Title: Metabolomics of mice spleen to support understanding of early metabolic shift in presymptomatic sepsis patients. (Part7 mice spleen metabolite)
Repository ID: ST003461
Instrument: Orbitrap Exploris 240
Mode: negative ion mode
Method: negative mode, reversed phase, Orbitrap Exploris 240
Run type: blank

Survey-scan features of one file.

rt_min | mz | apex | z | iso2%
8.25 | 186.113 | 2.4e4 | - | -
8.27 | 488.829 | 6.5e4 | - | -
8.27 | 589.762 | 6.3e4 | - | -
8.27 | 622.761 | 5.8e4 | - | -
8.27 | 204.897 | 4.5e4 | - | -
8.27 | 507.876 | 4.2e4 | - | -
8.27 | 192.890 | 3.8e4 | - | -
8.27 | 266.896 | 3.5e4 | - | -
8.27 | 146.884 | 2.9e4 | - | -
8.28 | 151.884 | 7.7e4 | - | -
8.28 | 688.753 | 6.1e4 | - | -
8.28 | 263.866 | 4.2e4 | - | -
8.29 | 312.851 | 8.4e4 | - | -
8.29 | 676.798 | 8.1e4 | - | -
8.29 | 102.933 | 5.9e4 | - | -
8.29 | 690.751 | 5.9e4 | - | -
8.29 | 212.921 | 4.9e4 | - | -
8.29 | 324.881 | 4.2e4 | - | -
8.29 | 274.960 | 3.3e4 | - | -
8.29 | 402.851 | 2.7e4 | - | -
8.29 | 392.894 | 2.6e4 | - | -
8.29 | 89.941 | 2.4e4 | - | -
8.29 | 137.896 | 2.3e4 | - | -
8.30 | 339.807 | 5.5e4 | - | -
8.30 | 593.796 | 5.1e4 | - | -
8.30 | 483.792 | 3.0e4 | - | -
8.30 | 187.842 | 2.6e4 | - | -
8.30 | 216.870 | 2.4e4 | - | -
8.31 | 619.767 | 4.8e4 | - | -
8.31 | 519.779 | 3.8e4 | - | -
8.31 | 276.896 | 3.2e4 | - | -
8.31 | 594.837 | 2.9e4 | - | -
8.31 | 173.876 | 2.4e4 | - | -
8.32 | 219.951 | 9.0e4 | - | -
8.32 | 205.014 | 6.8e4 | - | -
8.32 | 207.976 | 5.8e4 | - | -
8.32 | 325.907 | 3.8e4 | - | -
8.32 | 517.779 | 3.2e4 | - | -
8.32 | 666.841 | 2.9e4 | - | -
8.32 | 414.851 | 2.7e4 | - | -
8.33 | 470.838 | 8.8e4 | - | -
8.33 | 226.900 | 7.7e4 | - | -
8.33 | 601.762 | 7.6e4 | - | -
8.33 | 466.816 | 7.2e4 | - | -
8.33 | 294.954 | 5.2e4 | - | -
8.33 | 308.864 | 4.1e4 | - | -
8.33 | 141.936 | 3.2e4 | - | -
8.33 | 538.801 | 2.9e4 | - | -
8.33 | 474.192 | 2.8e4 | - | -
8.34 | 156.895 | 6.7e4 | - | -
8.34 | 136.902 | 6.2e4 | - | -
8.34 | 754.740 | 6.1e4 | - | -
8.34 | 672.780 | 3.8e4 | - | -
8.34 | 189.889 | 3.7e4 | - | -
8.34 | 306.908 | 3.6e4 | - | -
8.34 | 133.904 | 3.3e4 | - | -
8.34 | 149.004 | 3.2e4 | - | -
8.34 | 357.922 | 3.0e4 | - | -
8.34 | 778.711 | 2.9e4 | - | -
8.34 | 171.947 | 2.9e4 | - | -
8.34 | 130.984 | 2.9e4 | - | -
8.34 | 236.920 | 2.7e4 | - | -
8.34 | 410.865 | 2.5e4 | - | -
8.34 | 317.887 | 2.4e4 | - | -
8.35 | 102.934 | 6.5e4 | - | -
8.35 | 206.855 | 5.8e4 | - | -
8.35 | 221.843 | 3.7e4 | - | -
8.35 | 218.952 | 3.0e4 | - | -
8.35 | 386.859 | 3.0e4 | - | -
8.35 | 181.907 | 3.0e4 | - | -
8.35 | 176.949 | 2.9e4 | - | -
8.35 | 330.827 | 2.9e4 | - | -
8.35 | 518.831 | 2.4e4 | - | -
8.36 | 226.966 | 8.4e4 | - | -
8.36 | 353.849 | 6.7e4 | - | -
8.36 | 411.881 | 6.2e4 | - | -
8.36 | 622.707 | 6.0e4 | - | -
8.36 | 175.962 | 5.2e4 | - | -
8.36 | 654.805 | 4.4e4 | - | -
8.36 | 214.880 | 4.2e4 | - | -
8.36 | 673.742 | 4.0e4 | - | -
8.36 | 793.691 | 3.8e4 | - | -
8.36 | 216.870 | 3.0e4 | - | -
8.36 | 159.008 | 2.8e4 | - | -
8.36 | 174.865 | 2.8e4 | - | -
8.36 | 598.781 | 2.6e4 | - | -
8.36 | 306.859 | 2.5e4 | - | -
8.36 | 136.906 | 2.3e4 | - | -
8.37 | 93.909 | 5.1e4 | - | -
8.37 | 147.947 | 4.2e4 | - | -
8.37 | 271.874 | 3.6e4 | - | -
8.37 | 488.808 | 3.1e4 | - | -
8.39 | 223.902 | 9.8e4 | - | -
8.39 | 180.906 | 8.1e4 | - | -
8.39 | 219.951 | 7.6e4 | - | -
8.39 | 610.810 | 5.2e4 | - | -
8.39 | 172.894 | 4.8e4 | - | -
8.39 | 131.944 | 3.7e4 | - | -
8.39 | 159.887 | 3.0e4 | - | -
8.39 | 217.872 | 2.8e4 | - | -
8.39 | 114.949 | 2.6e4 | - | -
8.39 | 209.929 | 2.6e4 | - | -
8.39 | 644.849 | 2.4e4 | - | -
8.39 | 166.994 | 2.4e4 | - | -
8.39 | 384.875 | 2.2e4 | - | -
8.40 | 237.931 | 5.3e4 | - | -
8.40 | 403.849 | 3.0e4 | - | -
8.40 | 406.862 | 2.7e4 | - | -
8.40 | 608.735 | 2.7e4 | - | -
8.41 | 245.887 | 7.3e4 | - | -
8.41 | 437.222 | 4.4e4 | - | -
8.41 | 100.953 | 3.7e4 | - | -
8.41 | 321.872 | 3.5e4 | - | -
8.41 | 398.887 | 3.5e4 | - | -
8.42 | 173.909 | 9.7e4 | - | -
8.42 | 146.931 | 7.1e4 | - | -
8.42 | 210.867 | 6.1e4 | - | -
8.42 | 586.818 | 5.1e4 | - | -
8.42 | 474.781 | 4.8e4 | - | -
8.42 | 496.790 | 3.8e4 | - | -
8.42 | 573.789 | 3.6e4 | - | -
8.42 | 105.017 | 2.5e4 | - | -
8.42 | 147.935 | 2.3e4 | - | -
8.43 | 286.051 | 5.3e4 | - | -
8.43 | 405.849 | 2.9e4 | - | -
8.43 | 264.889 | 2.9e4 | - | -
8.43 | 318.872 | 2.8e4 | - | -
8.43 | 481.793 | 2.7e4 | - | -
8.43 | 128.871 | 2.5e4 | - | -
8.44 | 602.793 | 9.3e4 | - | -
8.44 | 205.883 | 4.7e4 | - | -
8.44 | 288.936 | 3.9e4 | - | -
8.44 | 488.780 | 2.4e4 | - | -
8.45 | 394.818 | 3.2e4 | - | -
8.46 | 299.234 | 8.0e4 | - | -
8.46 | 670.780 | 7.9e4 | - | -
8.46 | 222.901 | 5.0e4 | - | -
8.46 | 343.893 | 3.6e4 | - | -
8.46 | 158.939 | 3.6e4 | - | -
8.46 | 372.900 | 2.6e4 | - | -
8.46 | 200.859 | 2.5e4 | - | -
8.47 | 199.887 | 4.4e4 | - | -
8.47 | 143.932 | 3.8e4 | - | -
8.47 | 186.934 | 3.5e4 | - | -
8.47 | 204.897 | 3.2e4 | - | -
8.47 | 673.742 | 3.1e4 | - | -
8.48 | 792.690 | 9.5e4 | 1 | -
8.48 | 462.805 | 9.1e4 | - | -
8.48 | 102.934 | 7.0e4 | - | -
8.48 | 738.767 | 5.0e4 | - | -
8.48 | 544.818 | 3.9e4 | - | -
8.48 | 744.785 | 3.4e4 | - | -
8.48 | 557.812 | 3.4e4 | - | -
8.48 | 306.860 | 3.2e4 | - | -
8.48 | 86.947 | 3.2e4 | - | -
8.48 | 418.845 | 3.0e4 | - | -
8.48 | 347.841 | 3.0e4 | - | -
8.48 | 225.905 | 2.4e4 | - | -
8.50 | 473.836 | 7.8e4 | - | -
8.50 | 106.944 | 4.7e4 | - | -
8.50 | 480.811 | 3.9e4 | - | -
8.50 | 515.823 | 3.2e4 | - | -
8.50 | 159.008 | 3.1e4 | - | -
8.50 | 333.864 | 3.0e4 | - | -
8.50 | 186.114 | 2.7e4 | - | -
8.51 | 462.889 | 8.2e4 | - | -
8.51 | 517.968 | 5.9e4 | - | -
8.51 | 556.764 | 5.1e4 | - | -
8.51 | 338.874 | 3.4e4 | - | -
8.51 | 223.951 | 3.2e4 | - | -
8.51 | 539.825 | 3.2e4 | - | -
8.51 | 355.849 | 3.2e4 | - | -
8.51 | 606.735 | 3.1e4 | - | -
8.51 | 302.874 | 3.1e4 | - | -
8.51 | 292.883 | 2.7e4 | - | -
8.52 | 223.900 | 9.7e4 | - | -
8.52 | 209.923 | 7.5e4 | - | -
8.52 | 212.911 | 7.2e4 | - | -
8.52 | 283.856 | 7.0e4 | - | -
8.52 | 241.914 | 5.9e4 | - | -
8.52 | 237.873 | 5.9e4 | - | -
8.52 | 228.908 | 5.9e4 | - | -
8.52 | 479.066 | 5.2e4 | - | -
8.52 | 326.188 | 4.9e4 | - | -
8.52 | 604.793 | 4.9e4 | - | -
8.52 | 171.879 | 4.8e4 | - | -
8.52 | 269.877 | 4.6e4 | - | -
8.52 | 494.816 | 3.7e4 | - | -
8.52 | 130.984 | 3.5e4 | - | -
8.52 | 121.923 | 3.3e4 | - | -
8.52 | 342.854 | 3.1e4 | - | -
8.53 | 122.894 | 7.8e4 | - | -
8.53 | 242.887 | 7.6e4 | - | -
8.53 | 219.950 | 7.6e4 | - | -
8.53 | 193.857 | 5.9e4 | - | -
8.53 | 219.845 | 4.8e4 | - | -
8.53 | 289.895 | 4.4e4 | - | -
8.53 | 83.931 | 4.0e4 | - | -
8.53 | 102.957 | 4.0e4 | - | -
8.53 | 330.899 | 4.0e4 | - | -
8.53 | 251.938 | 3.5e4 | - | -
8.53 | 417.849 | 3.3e4 | - | -
8.53 | 365.885 | 3.1e4 | - | -
8.53 | 202.929 | 2.8e4 | - | -
8.53 | 276.896 | 2.6e4 | - | -
8.54 | 160.977 | 4.8e4 | - | -
8.54 | 88.933 | 4.6e4 | - | -
8.54 | 630.764 | 3.9e4 | - | -
8.54 | 297.925 | 3.1e4 | - | -
8.54 | 191.946 | 3.0e4 | - | -
8.54 | 667.704 | 2.6e4 | - | -
8.55 | 443.083 | 6.2e4 | - | -
8.55 | 536.805 | 5.9e4 | - | -
8.55 | 187.097 | 3.9e4 | - | -
8.55 | 517.779 | 3.6e4 | - | -
8.55 | 105.017 | 3.2e4 | - | -
8.55 | 532.789 | 3.0e4 | - | -
8.55 | 162.934 | 2.9e4 | - | -
8.55 | 136.906 | 2.5e4 | - | -
8.55 | 89.005 | 2.5e4 | - | -
8.55 | 659.751 | 2.4e4 | - | -
8.56 | 231.871 | 5.5e4 | - | -
8.56 | 382.130 | 5.4e4 | - | -
8.56 | 103.920 | 5.1e4 | - | -
8.56 | 511.828 | 4.9e4 | - | -
8.56 | 557.813 | 3.5e4 | - | -
8.56 | 340.203 | 3.4e4 | - | -
8.56 | 214.880 | 2.9e4 | - | -
8.56 | 137.896 | 2.6e4 | - | -
8.57 | 174.908 | 9.8e4 | - | -
8.57 | 433.128 | 6.7e4 | - | -
8.57 | 160.893 | 6.1e4 | - | -
8.57 | 172.909 | 6.0e4 | - | -
8.57 | 511.071 | 5.4e4 | - | -
8.57 | 161.894 | 5.4e4 | - | -
8.57 | 410.812 | 3.6e4 | - | -
8.57 | 173.876 | 3.5e4 | - | -
8.57 | 157.863 | 3.0e4 | - | -
8.57 | 217.859 | 2.7e4 | - | -
8.58 | 145.923 | 6.5e4 | - | -
8.58 | 446.161 | 5.0e4 | - | -
8.58 | 309.857 | 4.1e4 | - | -
8.58 | 294.869 | 4.0e4 | - | -
8.58 | 309.153 | 3.7e4 | - | -
8.58 | 302.874 | 3.5e4 | - | -
8.58 | 616.769 | 3.5e4 | - | -
8.58 | 206.966 | 2.8e4 | - | -
8.58 | 262.858 | 2.8e4 | - | -
8.58 | 185.875 | 2.7e4 | - | -
8.58 | 790.695 | 2.6e4 | - | -
8.60 | 188.888 | 5.0e4 | - | -
8.60 | 197.902 | 4.8e4 | - | -
8.60 | 518.831 | 3.3e4 | - | -
8.60 | 171.947 | 3.2e4 | - | -
8.60 | 285.853 | 2.7e4 | - | -
8.60 | 318.872 | 2.7e4 | - | -
8.60 | 344.864 | 2.4e4 | - | -
8.61 | 123.878 | 8.6e4 | - | -
8.61 | 327.831 | 5.1e4 | - | -
8.61 | 617.767 | 3.5e4 | - | -
8.61 | 141.868 | 3.1e4 | - | -
8.62 | 162.893 | 8.1e4 | - | -
8.62 | 194.924 | 6.3e4 | - | -
8.62 | 233.155 | 6.2e4 | - | -
8.62 | 489.825 | 4.7e4 | - | -
8.62 | 582.881 | 3.5e4 | - | -
8.62 | 477.778 | 3.4e4 | - | -
8.62 | 159.887 | 3.2e4 | - | -
8.62 | 398.887 | 3.1e4 | - | -
8.62 | 538.826 | 2.9e4 | - | -
8.62 | 488.808 | 2.3e4 | - | -
8.62 | 357.922 | 2.3e4 | - | -
8.63 | 524.776 | 4.0e4 | - | -
8.63 | 237.959 | 2.9e4 | - | -
8.63 | 550.800 | 2.6e4 | - | -
8.64 | 233.861 | 8.9e4 | - | -
8.64 | 102.934 | 7.4e4 | - | -
8.64 | 190.888 | 7.0e4 | - | -
8.64 | 530.792 | 3.8e4 | - | -
8.64 | 158.893 | 3.5e4 | - | -
8.64 | 202.929 | 2.9e4 | - | -
8.64 | 756.741 | 2.8e4 | - | -
8.65 | 375.843 | 6.3e4 | - | -
8.65 | 392.894 | 3.8e4 | - | -
8.65 | 87.925 | 3.7e4 | - | -
8.65 | 263.866 | 3.1e4 | - | -
8.65 | 261.881 | 2.8e4 | - | -
8.65 | 134.988 | 2.4e4 | - | -
8.66 | 247.902 | 8.3e4 | - | -
8.66 | 656.715 | 7.4e4 | - | -
8.66 | 175.910 | 6.5e4 | - | -
8.66 | 187.889 | 4.6e4 | - | -
8.66 | 176.949 | 3.5e4 | - | -
8.66 | 216.870 | 3.2e4 | - | -
8.66 | 348.839 | 3.0e4 | - | -
8.66 | 231.924 | 2.5e4 | - | -
8.67 | 174.865 | 3.0e4 | - | -
8.67 | 154.974 | 2.8e4 | - | -
8.68 | 458.161 | 8.0e4 | - | -
8.68 | 191.860 | 6.2e4 | - | -
8.68 | 514.894 | 5.3e4 | - | -
8.68 | 256.868 | 3.8e4 | - | -
8.68 | 474.193 | 3.1e4 | - | -
8.68 | 515.823 | 2.6e4 | - | -
8.69 | 448.132 | 7.8e4 | - | -
8.69 | 541.824 | 3.7e4 | - | -
8.69 | 132.923 | 3.2e4 | - | -
8.69 | 519.779 | 2.7e4 | - | -
8.71 | 235.858 | 5.9e4 | - | -
8.71 | 212.882 | 5.3e4 | - | -
8.71 | 573.789 | 4.2e4 | - | -
8.71 | 182.902 | 4.0e4 | - | -
8.71 | 162.934 | 3.1e4 | - | -
8.71 | 121.923 | 3.1e4 | - | -
8.71 | 669.749 | 2.9e4 | - | -
8.71 | 187.873 | 2.7e4 | - | -
8.71 | 602.766 | 2.3e4 | - | -
8.72 | 209.834 | 9.6e4 | - | -
8.72 | 219.951 | 8.0e4 | - | -
8.72 | 747.692 | 5.3e4 | - | -
8.72 | 192.890 | 3.5e4 | - | -
8.72 | 624.707 | 3.5e4 | - | -
8.72 | 410.812 | 3.4e4 | - | -
8.72 | 522.776 | 2.5e4 | - | -
8.72 | 483.792 | 2.5e4 | - | -
8.72 | 321.889 | 2.4e4 | - | -
8.73 | 362.941 | 5.7e4 | - | -
8.73 | 184.890 | 4.6e4 | - | -
8.73 | 498.785 | 4.3e4 | - | -
8.73 | 654.806 | 4.3e4 | - | -
8.73 | 257.920 | 3.4e4 | - | -
8.73 | 251.938 | 3.3e4 | - | -
8.73 | 520.911 | 3.2e4 | - | -
8.73 | 657.749 | 3.0e4 | - | -
8.73 | 309.174 | 3.0e4 | - | -
8.73 | 146.884 | 2.9e4 | - | -
8.73 | 494.816 | 2.8e4 | - | -
8.73 | 333.864 | 2.7e4 | - | -
8.73 | 134.047 | 2.6e4 | - | -
8.74 | 171.886 | 4.8e4 | - | -
8.74 | 302.912 | 4.5e4 | - | -
8.74 | 576.862 | 4.3e4 | - | -
8.74 | 673.743 | 3.9e4 | - | -
8.74 | 175.961 | 3.7e4 | - | -
8.74 | 766.695 | 2.5e4 | - | -
8.74 | 126.905 | 2.5e4 | - | -
8.75 | 293.885 | 9.8e4 | - | -
8.75 | 223.901 | 8.4e4 | - | -
8.75 | 446.906 | 7.7e4 | - | -
8.75 | 131.952 | 7.5e4 | - | -
8.75 | 486.786 | 4.7e4 | - | -
8.75 | 163.978 | 4.3e4 | - | -
8.75 | 458.862 | 4.3e4 | - | -
8.75 | 624.754 | 3.9e4 | - | -
8.75 | 270.971 | 3.5e4 | - | -
8.75 | 672.780 | 2.9e4 | - | -
8.75 | 266.896 | 2.9e4 | - | -
8.76 | 222.950 | 8.1e4 | - | -
8.76 | 184.856 | 5.9e4 | - | -
8.76 | 190.933 | 5.6e4 | - | -
8.76 | 241.914 | 5.6e4 | - | -
8.76 | 295.882 | 4.9e4 | - | -
8.76 | 390.872 | 4.5e4 | - | -
8.76 | 141.913 | 4.0e4 | - | -
8.76 | 308.864 | 3.9e4 | - | -
8.76 | 346.864 | 3.7e4 | - | -
8.76 | 228.897 | 3.1e4 | - | -
8.77 | 511.793 | 6.4e4 | - | -
8.77 | 250.884 | 5.2e4 | - | -
8.77 | 204.897 | 3.2e4 | - | -
8.77 | 240.855 | 2.8e4 | - | -
8.78 | 344.864 | 3.8e4 | - | -
8.78 | 100.953 | 3.8e4 | - | -
8.78 | 214.926 | 3.5e4 | - | -
8.79 | 569.306 | 8.9e4 | - | -
8.79 | 683.255 | 6.4e4 | - | -
8.79 | 442.166 | 6.3e4 | - | -
8.79 | 574.225 | 5.4e4 | - | -
8.79 | 614.188 | 4.0e4 | - | -
8.79 | 745.227 | 3.9e4 | - | -
8.80 | 737.498 | 9.8e4 | - | -
8.80 | 494.229 | 9.7e4 | - | -
8.80 | 185.947 | 8.5e4 | - | -
8.80 | 551.197 | 7.9e4 | - | -
8.80 | 561.232 | 7.9e4 | - | -
8.80 | 554.196 | 7.7e4 | - | -
8.80 | 495.267 | 7.1e4 | - | -
8.80 | 647.132 | 6.7e4 | - | -
8.80 | 705.168 | 6.6e4 | - | -
8.80 | 293.179 | 5.4e4 | - | -
8.80 | 669.162 | 5.3e4 | - | -
8.80 | 649.131 | 5.1e4 | - | -
8.80 | 524.209 | 4.4e4 | - | -
8.80 | 203.074 | 4.4e4 | - | -
8.80 | 829.186 | 4.2e4 | - | -
8.80 | 321.872 | 4.2e4 | - | -
8.80 | 131.944 | 4.0e4 | - | -
8.81 | 102.933 | 9.6e4 | - | -
8.81 | 91.004 | 8.7e4 | - | -
8.81 | 509.235 | 6.5e4 | - | -
